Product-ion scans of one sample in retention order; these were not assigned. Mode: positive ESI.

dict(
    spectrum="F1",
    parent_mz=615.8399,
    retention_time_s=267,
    peaks={229.153: 999, 226.152: 482, 159.076: 405, 120.081: 323, 244.129: 315, 129.104: 288, 166.056: 288, 242.144: 286, 426.198: 283, 559.323: 277, 376.223: 260, 230.157: 252, 225.105: 251, 131.084: 233}
)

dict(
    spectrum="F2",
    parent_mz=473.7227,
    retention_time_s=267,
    peaks={120.081: 999, 195.087: 777, 167.092: 550, 230.113: 469, 178.062: 407, 200.138: 405, 308.171: 315, 110.071: 275, 263.138: 262, 388.161: 244, 366.178: 232, 213.084: 223, 423.200: 209, 245.184: 204}
)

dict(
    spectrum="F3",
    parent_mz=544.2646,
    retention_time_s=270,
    peaks={217.117: 999, 110.072: 633, 215.137: 530, 136.077: 525, 187.143: 471, 308.168: 338, 229.156: 328, 290.159: 327, 324.151: 300, 218.119: 249, 137.080: 243, 185.126: 236, 159.091: 233, 129.101: 224}
)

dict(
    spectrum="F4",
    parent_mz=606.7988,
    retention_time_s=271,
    peaks={166.087: 999, 253.119: 568, 229.157: 377, 136.078: 366, 504.267: 366, 249.173: 339, 228.134: 333, 120.083: 325, 279.141: 325, 217.102: 309, 242.186: 309, 159.070: 298, 312.225: 289, 219.145: 281}
)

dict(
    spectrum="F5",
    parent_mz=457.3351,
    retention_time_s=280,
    peaks={199.181: 999, 185.163: 689, 227.174: 493, 213.159: 488, 183.145: 391, 136.075: 384, 186.165: 345, 187.144: 308, 132.084: 275, 211.145: 270, 343.171: 252, 140.104: 247, 149.097: 243, 361.152: 240}
)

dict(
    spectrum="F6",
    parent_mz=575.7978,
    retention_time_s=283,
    peaks={189.123: 999, 132.103: 691, 143.117: 578, 120.080: 384, 244.107: 317, 262.114: 308, 159.091: 304, 104.053: 293, 129.099: 282, 136.076: 269, 214.188: 242, 299.204: 216, 197.166: 213, 230.073: 208}
)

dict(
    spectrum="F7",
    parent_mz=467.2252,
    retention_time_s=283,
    peaks={150.054: 999, 281.122: 548, 159.089: 248, 281.793: 226, 130.065: 191, 173.129: 190, 301.154: 185, 185.065: 181, 120.083: 170, 318.172: 156, 282.131: 140, 225.091: 128, 149.058: 126, 187.135: 123}
)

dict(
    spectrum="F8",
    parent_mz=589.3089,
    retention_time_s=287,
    peaks={589.309: 999, 586.299: 364, 133.085: 298, 200.135: 296, 129.100: 283, 164.072: 250, 144.080: 219, 130.088: 217, 481.256: 204, 529.192: 194, 215.139: 188, 287.167: 188, 243.126: 186, 229.153: 184}
)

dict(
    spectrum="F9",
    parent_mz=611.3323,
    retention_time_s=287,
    peaks={611.331: 999, 470.265: 759, 345.179: 630, 486.258: 407, 344.169: 297, 609.319: 264, 343.163: 207, 608.312: 205, 487.263: 173, 471.270: 137, 468.255: 128, 318.178: 125, 608.818: 119, 469.251: 114}
)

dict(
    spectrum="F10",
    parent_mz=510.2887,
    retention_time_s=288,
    peaks={120.081: 999, 129.100: 697, 229.153: 663, 207.110: 440, 173.127: 342, 210.109: 250, 216.134: 250, 263.139: 243, 162.093: 229, 215.135: 218, 174.132: 208, 245.126: 197, 229.119: 182, 171.114: 179}
)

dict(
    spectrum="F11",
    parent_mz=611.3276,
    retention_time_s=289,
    peaks={611.327: 999, 486.258: 572, 345.181: 490, 344.170: 335, 470.265: 281, 343.166: 195, 609.318: 193, 487.259: 155, 608.810: 153, 608.307: 142, 471.262: 133, 346.180: 130, 437.239: 129, 305.157: 112}
)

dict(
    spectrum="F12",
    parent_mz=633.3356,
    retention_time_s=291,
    peaks={633.335: 999, 630.325: 291, 133.085: 259, 631.336: 196, 183.146: 174, 630.825: 169, 437.242: 145, 155.070: 131, 343.161: 130, 393.208: 123, 114.102: 120, 305.149: 120, 631.296: 113, 217.101: 110}
)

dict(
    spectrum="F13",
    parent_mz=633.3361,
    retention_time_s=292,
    peaks={633.334: 999, 159.089: 206, 229.151: 193, 173.124: 138, 343.163: 130, 215.136: 119, 195.116: 118, 630.329: 109, 197.125: 108, 203.127: 97, 301.150: 97, 298.133: 96, 481.275: 96, 188.102: 95}
)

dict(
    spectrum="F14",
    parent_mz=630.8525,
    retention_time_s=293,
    peaks={133.087: 999, 159.090: 970, 120.080: 880, 229.159: 723, 263.139: 709, 201.124: 699, 305.150: 690, 217.138: 594, 286.154: 575, 437.235: 556, 445.105: 556, 199.093: 552, 110.070: 537, 252.086: 532}
)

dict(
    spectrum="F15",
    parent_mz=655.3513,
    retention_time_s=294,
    peaks={655.348: 999, 133.085: 215, 653.842: 210, 653.344: 205, 652.340: 201, 652.837: 200, 510.222: 193, 173.090: 183, 437.237: 172, 135.072: 166, 305.153: 149, 196.093: 145, 263.134: 142, 251.075: 136}
)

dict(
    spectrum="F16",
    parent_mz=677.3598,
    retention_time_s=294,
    peaks={677.361: 999, 350.131: 955, 120.078: 497, 133.085: 476, 449.194: 471, 263.106: 427, 207.111: 358, 344.125: 355, 235.107: 337, 675.298: 324, 231.112: 317, 188.063: 306, 171.111: 304, 215.097: 301}
)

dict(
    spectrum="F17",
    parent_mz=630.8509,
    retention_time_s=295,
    peaks={229.154: 999, 120.080: 951, 133.087: 930, 195.122: 892, 177.109: 844, 173.082: 823, 343.154: 818, 369.183: 737, 437.242: 732, 485.241: 721, 256.128: 657, 285.141: 577, 155.068: 561, 199.096: 556}
)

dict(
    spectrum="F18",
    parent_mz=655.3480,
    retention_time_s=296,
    peaks={655.343: 999, 652.335: 108, 653.328: 103, 652.845: 99, 133.085: 94, 305.157: 85, 177.106: 82, 484.235: 82, 159.090: 75, 120.081: 65, 229.154: 64, 205.092: 62, 327.142: 62, 274.124: 62}
)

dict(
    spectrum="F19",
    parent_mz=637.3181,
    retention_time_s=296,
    peaks={344.170: 999, 637.316: 369, 343.161: 326, 345.172: 206, 469.251: 189, 512.236: 169, 470.256: 66, 513.234: 58, 346.174: 35, 468.238: 26, 514.241: 22}
)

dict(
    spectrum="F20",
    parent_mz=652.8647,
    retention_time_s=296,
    peaks={482.228: 999, 481.252: 780, 155.068: 642, 133.084: 557, 157.082: 531, 508.208: 522, 180.098: 517, 187.107: 500, 217.156: 495, 287.139: 495, 157.133: 490, 437.238: 481, 185.161: 477, 239.139: 477}
)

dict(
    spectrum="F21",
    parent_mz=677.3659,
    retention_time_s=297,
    peaks={677.357: 999, 674.352: 184, 674.849: 162, 350.129: 137, 133.084: 135, 137.062: 112, 217.093: 103, 235.108: 94, 159.095: 87, 185.167: 86, 675.353: 84, 393.202: 83, 111.045: 75, 215.137: 75}
)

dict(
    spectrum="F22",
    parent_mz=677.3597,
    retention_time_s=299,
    peaks={677.357: 999, 674.350: 192, 133.082: 158, 674.845: 141, 155.071: 117, 481.253: 90, 437.228: 88, 287.144: 83, 201.102: 75, 333.197: 72, 525.282: 66, 212.103: 60, 213.157: 60, 215.095: 58}
)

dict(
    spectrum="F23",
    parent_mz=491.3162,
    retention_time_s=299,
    peaks={120.079: 999, 233.160: 916, 219.142: 333, 261.158: 314, 185.162: 303, 346.142: 282, 363.185: 216, 110.068: 192, 378.222: 183, 345.139: 144, 231.168: 141, 183.148: 140, 279.173: 136, 180.100: 128}
)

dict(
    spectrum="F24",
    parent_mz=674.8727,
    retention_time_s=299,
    peaks={177.108: 999, 136.072: 933, 393.205: 769, 133.086: 755, 187.106: 736, 481.252: 731, 229.149: 675, 173.077: 670, 369.181: 628, 349.185: 605, 443.241: 581, 227.171: 572, 286.146: 572, 243.122: 558}
)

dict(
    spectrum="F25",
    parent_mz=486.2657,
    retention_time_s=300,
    peaks={361.183: 999, 345.140: 311, 362.186: 284, 486.269: 232, 120.079: 83, 182.092: 78, 138.091: 69, 343.171: 59, 346.133: 54, 301.164: 50, 471.223: 50, 129.103: 47, 166.084: 44, 196.109: 43}
)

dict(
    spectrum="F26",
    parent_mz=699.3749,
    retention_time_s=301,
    peaks={699.372: 999, 696.353: 238, 133.084: 226, 696.867: 150, 697.369: 113, 120.079: 87, 481.253: 82, 177.109: 80, 414.178: 69, 183.108: 67, 306.184: 64, 267.129: 63, 136.076: 61, 392.180: 61}
)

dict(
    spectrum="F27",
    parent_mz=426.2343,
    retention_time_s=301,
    peaks={120.079: 999, 233.163: 248, 302.133: 126, 163.106: 84, 166.081: 82, 303.133: 80, 267.150: 75, 234.165: 73, 312.148: 69, 121.082: 67, 177.098: 61, 295.139: 61, 383.215: 61, 311.113: 58}
)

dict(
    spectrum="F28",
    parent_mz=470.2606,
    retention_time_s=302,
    peaks={345.178: 999, 470.262: 428, 346.181: 300, 166.086: 159, 344.173: 145, 156.076: 103, 179.088: 86, 233.068: 84, 347.175: 83, 285.158: 78, 468.297: 77, 120.079: 69, 136.075: 68, 345.247: 59}
)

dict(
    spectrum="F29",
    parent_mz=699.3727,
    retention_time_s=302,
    peaks={699.372: 999, 696.357: 354, 696.868: 163, 287.144: 142, 697.361: 130, 133.085: 126, 177.111: 118, 393.209: 110, 481.257: 108, 491.159: 96, 99.046: 94, 217.107: 90, 349.208: 88, 350.189: 88}
)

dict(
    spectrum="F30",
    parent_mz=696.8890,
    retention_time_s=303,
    peaks={481.260: 999, 437.231: 894, 525.281: 788, 133.086: 660, 166.084: 618, 120.082: 577, 227.102: 550, 185.164: 539, 137.060: 524, 419.215: 498, 393.208: 479, 569.312: 479, 111.044: 422, 243.115: 419}
)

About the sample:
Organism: Homo sapiens
Acquired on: maXis
Study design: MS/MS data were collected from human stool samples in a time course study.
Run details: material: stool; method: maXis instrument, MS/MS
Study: Human Stool Study from Human Stool
Repository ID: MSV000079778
